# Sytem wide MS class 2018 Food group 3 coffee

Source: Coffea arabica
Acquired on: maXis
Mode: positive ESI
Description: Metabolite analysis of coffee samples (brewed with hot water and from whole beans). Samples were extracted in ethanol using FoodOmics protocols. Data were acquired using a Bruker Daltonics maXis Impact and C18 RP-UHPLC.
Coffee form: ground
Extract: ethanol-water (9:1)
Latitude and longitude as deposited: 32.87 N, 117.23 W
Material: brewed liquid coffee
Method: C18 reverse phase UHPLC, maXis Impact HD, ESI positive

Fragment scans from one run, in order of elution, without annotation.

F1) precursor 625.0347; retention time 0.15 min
• 477.989 | 4
• 540.007 | 11
• 558.018 | 4
• 622.029 | 100
• 623.032 | 17

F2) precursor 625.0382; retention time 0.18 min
• 477.989 | 5
• 540.005 | 11
• 558.015 | 4
• 622.029 | 100
• 623.031 | 18

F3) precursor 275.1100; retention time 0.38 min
• 107.060 | 5
• 121.075 | 5
• 133.073 | 5
• 134.084 | 4
• 135.091 | 7
• 138.090 | 8
• 144.066 | 6
• 145.077 | 5
• 147.091 | 12
• 163.086 | 4
• 172.074 | 5
• 174.090 | 6
• 175.086 | 7
• 177.103 | 8
• 189.102 | 5
• 191.119 | 6
• 200.069 | 29
• 202.084 | 6
• 215.094 | 100
• 216.097 | 23
• 217.101 | 6
• 219.113 | 8
• 230.081 | 7
• 231.087 | 10
• 232.097 | 5
• 255.132 | 6
• 273.141 | 6
• 275.109 | 7

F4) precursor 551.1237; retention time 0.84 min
• 117.033 | 4
• 135.043 | 7
• 145.030 | 14
• 163.039 | 100
• 164.042 | 15
• 195.088 | 79
• 196.094 | 6
• 237.011 | 4
• 273.028 | 5
• 377.080 | 4
• 393.052 | 9
• 411.062 | 8
• 429.070 | 11
• 430.069 | 3

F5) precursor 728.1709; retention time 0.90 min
• 163.039 | 56
• 164.041 | 4
• 185.022 | 7
• 197.041 | 5
• 215.054 | 15
• 359.074 | 7
• 377.085 | 100
• 378.089 | 11
• 429.076 | 3

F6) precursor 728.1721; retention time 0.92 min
• 163.039 | 50
• 164.043 | 4
• 185.022 | 9
• 197.040 | 4
• 215.052 | 16
• 355.108 | 3
• 359.074 | 5
• 377.084 | 100
• 378.085 | 13
• 429.076 | 4

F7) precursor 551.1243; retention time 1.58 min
• 117.031 | 4
• 135.043 | 4
• 145.026 | 5
• 163.039 | 100
• 164.042 | 14
• 195.088 | 54
• 196.091 | 4
• 197.128 | 12
• 231.020 | 4
• 249.024 | 3
• 273.027 | 3
• 345.057 | 4
• 411.058 | 5

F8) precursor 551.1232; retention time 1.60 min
• 135.043 | 5
• 145.028 | 5
• 163.039 | 100
• 164.042 | 12
• 195.088 | 56
• 197.128 | 12
• 198.128 | 3
• 231.014 | 4
• 267.036 | 4
• 387.058 | 3
• 393.050 | 4
• 405.070 | 5
• 411.055 | 4

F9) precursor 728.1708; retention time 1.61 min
• 163.039 | 42
• 164.041 | 5
• 215.052 | 9
• 374.077 | 7
• 377.085 | 100
• 378.087 | 13
• 585.116 | 4

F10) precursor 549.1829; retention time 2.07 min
• 138.066 | 5
• 163.039 | 23
• 195.088 | 100
• 196.090 | 11

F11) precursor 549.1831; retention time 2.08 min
• 138.066 | 6
• 163.039 | 24
• 195.088 | 100
• 196.090 | 11

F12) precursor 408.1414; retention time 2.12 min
• 138.068 | 7
• 144.037 | 17
• 149.083 | 5
• 153.042 | 10
• 163.042 | 5
• 166.044 | 22
• 175.052 | 14
• 194.080 | 9
• 195.057 | 6
• 195.087 | 53
• 196.046 | 5
• 196.090 | 4
• 204.063 | 19
• 210.076 | 7
• 214.059 | 5
• 217.069 | 38
• 223.065 | 9
• 232.072 | 100
• 233.035 | 6
• 235.078 | 8
• 241.077 | 96
• 242.080 | 5
• 243.073 | 5
• 255.038 | 5
• 269.054 | 11
• 273.049 | 10
• 287.066 | 14
• 320.106 | 30

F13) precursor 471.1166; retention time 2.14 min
• 84.961 | 5
• 117.034 | 7
• 135.045 | 15
• 143.000 | 4
• 145.030 | 18
• 152.988 | 5
• 163.039 | 100
• 164.042 | 12
• 195.088 | 32
• 196.091 | 5
• 203.022 | 4
• 213.007 | 5
• 231.018 | 7
• 249.029 | 7
• 255.016 | 8
• 273.029 | 12
• 279.042 | 5
• 297.051 | 9
• 315.061 | 15
• 341.055 | 4
• 359.070 | 4
• 375.035 | 6
• 387.058 | 4
• 393.054 | 6
• 405.068 | 5
• 411.059 | 17
• 429.071 | 24
• 430.081 | 4

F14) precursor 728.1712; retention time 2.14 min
• 163.039 | 29
• 374.077 | 6
• 377.084 | 100
• 378.089 | 13
• 585.115 | 4

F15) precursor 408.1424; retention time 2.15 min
• 135.031 | 12
• 138.066 | 13
• 144.037 | 11
• 153.042 | 11
• 154.041 | 5
• 163.045 | 6
• 166.045 | 25
• 175.053 | 12
• 187.046 | 7
• 194.079 | 11
• 195.087 | 85
• 196.047 | 7
• 196.092 | 12
• 204.060 | 17
• 210.075 | 5
• 217.069 | 39
• 223.065 | 11
• 232.072 | 100
• 235.078 | 8
• 237.024 | 4
• 241.077 | 98
• 251.048 | 4
• 269.055 | 13
• 273.051 | 8
• 287.067 | 11
• 320.107 | 32

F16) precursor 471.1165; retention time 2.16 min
• 117.032 | 4
• 135.042 | 6
• 138.056 | 5
• 143.001 | 3
• 145.029 | 9
• 163.039 | 100
• 164.042 | 7
• 185.015 | 4
• 195.088 | 28
• 196.089 | 6
• 203.021 | 4
• 213.006 | 7
• 231.019 | 9
• 249.025 | 6
• 255.019 | 7
• 267.040 | 5
• 273.027 | 16
• 297.049 | 10
• 315.059 | 9
• 369.054 | 4
• 393.048 | 6
• 411.060 | 15
• 429.070 | 16
• 430.081 | 3
• 447.086 | 5

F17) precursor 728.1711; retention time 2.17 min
• 163.039 | 33
• 164.042 | 5
• 374.077 | 7
• 377.085 | 100
• 378.089 | 12
• 585.115 | 4

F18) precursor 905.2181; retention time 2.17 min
• 135.040 | 4
• 138.066 | 4
• 163.039 | 100
• 164.041 | 13
• 195.088 | 38
• 196.090 | 5
• 283.061 | 9
• 325.069 | 4
• 343.085 | 4
• 374.077 | 70
• 375.076 | 11
• 411.060 | 6
• 429.071 | 6
• 517.136 | 7
• 551.124 | 48
• 551.626 | 30
• 552.127 | 11
• 567.104 | 6
• 585.117 | 18
• 586.116 | 6
• 747.144 | 29
• 748.144 | 12
• 749.154 | 5

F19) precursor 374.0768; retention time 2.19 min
• 117.033 | 6
• 135.044 | 24
• 138.063 | 6
• 145.029 | 13
• 163.039 | 100
• 164.045 | 8
• 185.013 | 5
• 195.086 | 18
• 215.053 | 18
• 255.018 | 7
• 273.029 | 11
• 359.080 | 9

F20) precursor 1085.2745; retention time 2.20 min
• 163.039 | 26
• 164.043 | 4
• 374.076 | 23
• 375.079 | 3
• 377.084 | 100
• 378.089 | 16
• 379.091 | 4
• 551.124 | 25
• 551.626 | 16
• 552.124 | 8
• 585.117 | 4
• 731.184 | 4
• 747.144 | 11
• 748.145 | 4

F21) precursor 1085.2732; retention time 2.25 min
• 163.039 | 17
• 374.075 | 4
• 377.085 | 100
• 378.088 | 16
• 747.146 | 7

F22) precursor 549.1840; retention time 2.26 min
• 135.043 | 4
• 138.066 | 6
• 145.029 | 3
• 163.039 | 57
• 164.043 | 7
• 195.088 | 100
• 196.091 | 14
• 429.069 | 5

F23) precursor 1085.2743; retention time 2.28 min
• 163.039 | 17
• 374.079 | 3
• 377.085 | 100
• 378.088 | 19
• 379.089 | 4
• 747.147 | 7
• 748.149 | 3

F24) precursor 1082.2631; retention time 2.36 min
• 163.040 | 23
• 377.084 | 100
• 378.088 | 12
• 747.145 | 5

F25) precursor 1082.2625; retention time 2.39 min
• 163.040 | 15
• 355.099 | 4
• 377.084 | 100
• 378.087 | 16
• 731.178 | 8
• 732.185 | 3
• 747.140 | 6

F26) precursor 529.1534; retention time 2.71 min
• 135.044 | 11
• 138.067 | 6
• 145.029 | 14
• 163.039 | 100
• 164.042 | 11
• 195.088 | 67
• 196.088 | 4
• 352.132 | 3
• 526.163 | 3

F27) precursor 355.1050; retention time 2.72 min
• 117.034 | 4
• 135.043 | 15
• 145.028 | 13
• 163.039 | 100
• 164.043 | 10
• 295.117 | 4

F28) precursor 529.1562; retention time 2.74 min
• 135.044 | 10
• 138.067 | 4
• 145.028 | 9
• 163.039 | 100
• 164.042 | 12
• 195.088 | 57
• 196.089 | 7
• 527.204 | 5

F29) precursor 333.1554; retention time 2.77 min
• 111.045 | 12
• 120.082 | 27
• 135.045 | 17
• 145.028 | 12
• 163.038 | 100
• 181.047 | 6
• 186.093 | 5
• 231.111 | 13
• 331.131 | 6

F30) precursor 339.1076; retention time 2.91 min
• 119.049 | 22
• 123.045 | 11
• 147.043 | 100
• 148.047 | 13
• 163.040 | 9
• 165.056 | 5
• 206.084 | 3

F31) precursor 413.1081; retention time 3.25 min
• 110.075 | 4
• 135.047 | 18
• 145.029 | 15
• 155.046 | 4
• 161.063 | 4
• 163.039 | 100
• 164.040 | 8
• 173.060 | 7
• 195.086 | 5
• 201.057 | 4
• 219.063 | 10
• 225.086 | 5
• 263.088 | 4
• 330.140 | 4
• 352.155 | 5
• 410.157 | 7
• 411.127 | 5
• 411.201 | 4

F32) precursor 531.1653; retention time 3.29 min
• 129.066 | 3
• 136.076 | 8
• 138.064 | 4
• 145.028 | 4
• 150.092 | 5
• 163.039 | 36
• 164.040 | 3
• 177.054 | 11
• 195.088 | 100
• 196.090 | 11
• 211.141 | 6
• 253.104 | 3
• 274.110 | 4
• 283.059 | 5
• 297.079 | 3
• 313.070 | 3
• 354.132 | 4
• 400.147 | 4
• 528.192 | 6
• 528.243 | 3
• 529.195 | 10

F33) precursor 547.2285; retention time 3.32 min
• 145.030 | 3
• 163.039 | 17
• 177.055 | 5
• 183.148 | 4
• 190.087 | 3
• 211.144 | 100
• 212.147 | 16
• 283.063 | 3
• 296.124 | 3
• 297.074 | 5
• 339.088 | 3
• 544.173 | 4
• 544.214 | 4
• 544.264 | 5
• 545.184 | 10

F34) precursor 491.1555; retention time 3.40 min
• 137.024 | 100
• 138.030 | 7
• 145.030 | 4
• 161.061 | 16
• 162.066 | 3
• 163.039 | 6
• 177.053 | 18
• 188.071 | 6
• 189.054 | 27
• 190.064 | 4
• 207.072 | 5
• 245.084 | 3
• 253.090 | 4
• 256.072 | 4
• 257.081 | 10
• 258.087 | 3
• 269.084 | 7
• 271.098 | 17
• 272.100 | 9
• 274.112 | 3
• 297.076 | 12
• 298.081 | 5
• 299.093 | 4
• 488.184 | 9
• 488.226 | 4
• 489.156 | 5
• 489.189 | 7
• 489.225 | 6

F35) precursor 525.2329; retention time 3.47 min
• 110.072 | 4
• 135.045 | 5
• 161.059 | 100
• 162.062 | 12
• 163.039 | 36
• 164.041 | 7
• 172.076 | 14
• 175.040 | 5
• 177.054 | 5
• 179.107 | 8
• 195.091 | 4
• 231.022 | 4
• 253.123 | 7
• 255.017 | 8
• 273.025 | 4
• 291.138 | 5
• 309.146 | 14
• 310.157 | 4
• 327.160 | 13
• 328.160 | 4
• 334.108 | 16
• 335.112 | 4
• 337.093 | 9
• 345.165 | 8
• 363.176 | 4
• 522.208 | 7
• 523.174 | 7
• 523.217 | 7

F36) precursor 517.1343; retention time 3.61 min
• 135.044 | 6
• 137.021 | 10
• 140.147 | 9
• 145.030 | 9
• 163.039 | 100
• 164.043 | 16
• 189.054 | 9
• 191.035 | 7
• 195.089 | 10
• 208.098 | 6
• 215.032 | 6
• 237.054 | 13
• 241.052 | 8
• 255.065 | 10
• 265.048 | 23
• 266.051 | 8
• 283.062 | 40
• 284.061 | 7
• 297.108 | 6
• 299.057 | 8
• 325.069 | 14
• 326.100 | 10
• 336.122 | 6
• 341.071 | 7
• 497.184 | 6
• 514.169 | 14
• 514.220 | 9
• 515.209 | 16

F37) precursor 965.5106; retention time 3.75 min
• 145.049 | 5
• 163.060 | 5
• 229.122 | 4
• 239.178 | 7
• 257.154 | 4
• 267.175 | 3
• 285.185 | 100
• 286.189 | 21
• 303.195 | 35
• 304.198 | 9

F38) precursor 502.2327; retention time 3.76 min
• 98.097 | 18
• 137.026 | 23
• 145.025 | 26
• 147.045 | 29
• 161.058 | 19
• 163.040 | 100
• 164.041 | 20
• 167.085 | 19
• 177.054 | 34
• 189.059 | 21
• 195.091 | 17
• 241.080 | 19
• 247.049 | 21
• 249.098 | 17
• 271.098 | 17
• 285.183 | 35
• 311.094 | 41
• 313.077 | 24
• 313.120 | 21
• 374.118 | 24
• 456.188 | 18
• 457.219 | 17
• 499.187 | 26
• 499.256 | 18
• 500.147 | 37
• 500.187 | 84
• 500.238 | 32
• 502.234 | 34

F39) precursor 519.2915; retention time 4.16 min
• 120.081 | 49
• 121.084 | 11
• 135.043 | 8
• 145.029 | 14
• 163.039 | 100
• 164.044 | 5
• 164.109 | 8
• 165.101 | 16
• 175.038 | 5
• 177.055 | 6
• 195.087 | 6
• 242.154 | 5
• 261.122 | 17
• 262.124 | 5
• 268.067 | 4
• 275.092 | 4
• 276.135 | 25
• 278.151 | 9
• 285.128 | 4
• 288.050 | 4
• 326.117 | 4
• 335.114 | 5
• 389.183 | 8
• 516.193 | 6
• 517.210 | 9
• 517.273 | 4

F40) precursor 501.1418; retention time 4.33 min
• 119.051 | 9
• 120.083 | 8
• 129.059 | 4
• 135.044 | 5
• 137.062 | 5
• 145.026 | 4
• 147.043 | 100
• 148.046 | 19
• 151.076 | 7
• 163.038 | 67
• 189.059 | 5
• 214.084 | 5
• 276.119 | 5
• 288.123 | 5
• 311.133 | 4
• 312.127 | 4
• 418.127 | 4
• 498.224 | 4
• 498.267 | 6
• 499.220 | 7

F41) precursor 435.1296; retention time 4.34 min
• 81.034 | 28
• 119.048 | 21
• 137.065 | 9
• 147.044 | 59
• 149.060 | 6
• 152.107 | 6
• 162.056 | 6
• 163.038 | 13
• 175.039 | 99
• 176.043 | 17
• 187.075 | 8
• 193.051 | 50
• 194.054 | 11
• 197.055 | 10
• 201.053 | 18
• 215.068 | 13
• 225.053 | 8
• 229.097 | 26
• 243.065 | 100
• 244.069 | 25
• 257.094 | 11
• 274.119 | 7
• 302.113 | 7
• 370.178 | 14
• 432.171 | 6
• 433.191 | 6
• 433.221 | 9
• 435.131 | 6

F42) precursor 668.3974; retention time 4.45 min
• 86.097 | 26
• 87.099 | 5
• 157.134 | 4
• 163.039 | 16
• 177.054 | 4
• 199.179 | 8
• 227.175 | 7
• 241.082 | 5
• 284.125 | 8
• 312.119 | 41
• 313.124 | 5
• 329.171 | 3
• 338.170 | 4
• 397.209 | 73
• 398.210 | 17
• 425.203 | 100
• 426.205 | 26
• 427.208 | 4
• 510.288 | 8
• 538.286 | 49
• 539.288 | 11
• 651.368 | 4
• 665.223 | 4

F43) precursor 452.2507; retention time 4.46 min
• 110.072 | 100
• 111.072 | 7
• 138.065 | 5
• 159.091 | 5
• 163.038 | 10
• 177.054 | 9
• 187.105 | 5
• 198.149 | 6
• 209.104 | 8
• 215.074 | 5
• 227.114 | 22
• 228.114 | 5
• 232.091 | 6
• 237.102 | 5
• 243.067 | 7
• 244.064 | 5
• 335.205 | 5
• 346.110 | 5
• 363.205 | 10
• 364.206 | 7
• 381.215 | 5
• 436.172 | 5
• 449.174 | 9
• 452.248 | 15

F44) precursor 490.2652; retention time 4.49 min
• 147.044 | 74
• 148.048 | 6
• 149.059 | 8
• 161.059 | 5
• 194.089 | 5
• 237.126 | 3
• 251.110 | 3
• 255.141 | 3
• 265.126 | 3
• 269.153 | 4
• 293.155 | 11
• 307.177 | 11
• 311.164 | 30
• 312.170 | 5
• 329.174 | 100
• 330.179 | 19
• 490.263 | 79

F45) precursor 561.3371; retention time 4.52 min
• 84.044 | 5
• 86.099 | 7
• 110.072 | 5
• 120.080 | 5
• 147.043 | 12
• 163.038 | 6
• 197.132 | 5
• 301.152 | 5
• 307.107 | 4
• 317.149 | 5
• 367.119 | 4
• 392.216 | 7
• 558.292 | 5
• 559.175 | 6
• 559.230 | 5
• 559.279 | 5
• 561.335 | 100

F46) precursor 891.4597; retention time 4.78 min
• 70.066 | 7
• 120.080 | 37
• 136.076 | 6
• 163.040 | 6
• 199.108 | 39
• 227.103 | 83
• 228.105 | 10
• 319.149 | 6
• 329.170 | 7
• 344.195 | 7
• 362.172 | 16
• 363.170 | 7
• 372.192 | 34
• 373.194 | 16
• 390.168 | 36
• 391.165 | 11
• 407.193 | 100
• 408.193 | 38
• 409.200 | 8
• 457.281 | 14
• 485.277 | 25
• 486.283 | 10
• 520.276 | 9
• 711.367 | 8
• 712.375 | 7
• 888.410 | 6
• 889.440 | 9
• 889.538 | 8

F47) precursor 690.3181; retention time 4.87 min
• 120.079 | 15
• 163.041 | 13
• 166.099 | 8
• 184.108 | 16
• 416.195 | 6
• 428.190 | 8
• 544.341 | 6
• 590.360 | 7
• 687.257 | 9
• 687.300 | 8
• 687.404 | 100
• 688.408 | 37
• 690.323 | 8

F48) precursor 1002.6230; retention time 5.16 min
• 163.039 | 3
• 180.103 | 5
• 254.149 | 2
• 293.185 | 7
• 392.254 | 4
• 475.285 | 3
• 663.411 | 2
• 985.605 | 2
• 999.437 | 2
• 1000.464 | 3
• 1002.624 | 100

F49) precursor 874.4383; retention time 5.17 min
• 163.040 | 5
• 183.146 | 5
• 199.181 | 6
• 213.161 | 36
• 214.166 | 5
• 227.174 | 20
• 281.224 | 8
• 320.161 | 51
• 321.163 | 4
• 326.243 | 80
• 327.242 | 13
• 340.260 | 22
• 394.312 | 5
• 411.331 | 12
• 412.340 | 5
• 425.351 | 4
• 433.246 | 13
• 439.328 | 100
• 440.333 | 26
• 453.344 | 9
• 454.346 | 8
• 524.415 | 6
• 525.417 | 6
• 552.409 | 43
• 553.415 | 12
• 871.566 | 12
• 872.341 | 7
• 872.568 | 10

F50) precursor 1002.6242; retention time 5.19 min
• 120.081 | 1
• 152.106 | 1
• 163.041 | 2
• 180.102 | 1
• 211.150 | 1
• 293.189 | 1
• 366.180 | 1
• 390.238 | 3
• 489.310 | 6
• 490.323 | 1
• 572.344 | 2
• 573.349 | 1
• 581.365 | 1
• 590.352 | 4
• 591.354 | 1
• 671.407 | 3
• 672.419 | 1
• 687.405 | 1
• 689.418 | 2
• 690.434 | 2
• 758.457 | 1
• 760.460 | 7
• 761.463 | 3
• 873.553 | 2
• 874.548 | 1
• 889.554 | 1
• 985.618 | 1
• 1002.624 | 100

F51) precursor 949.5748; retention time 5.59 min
• 263.175 | 18
• 517.345 | 4
• 630.425 | 6
• 947.382 | 6
• 947.472 | 7
• 947.553 | 5
• 949.575 | 100
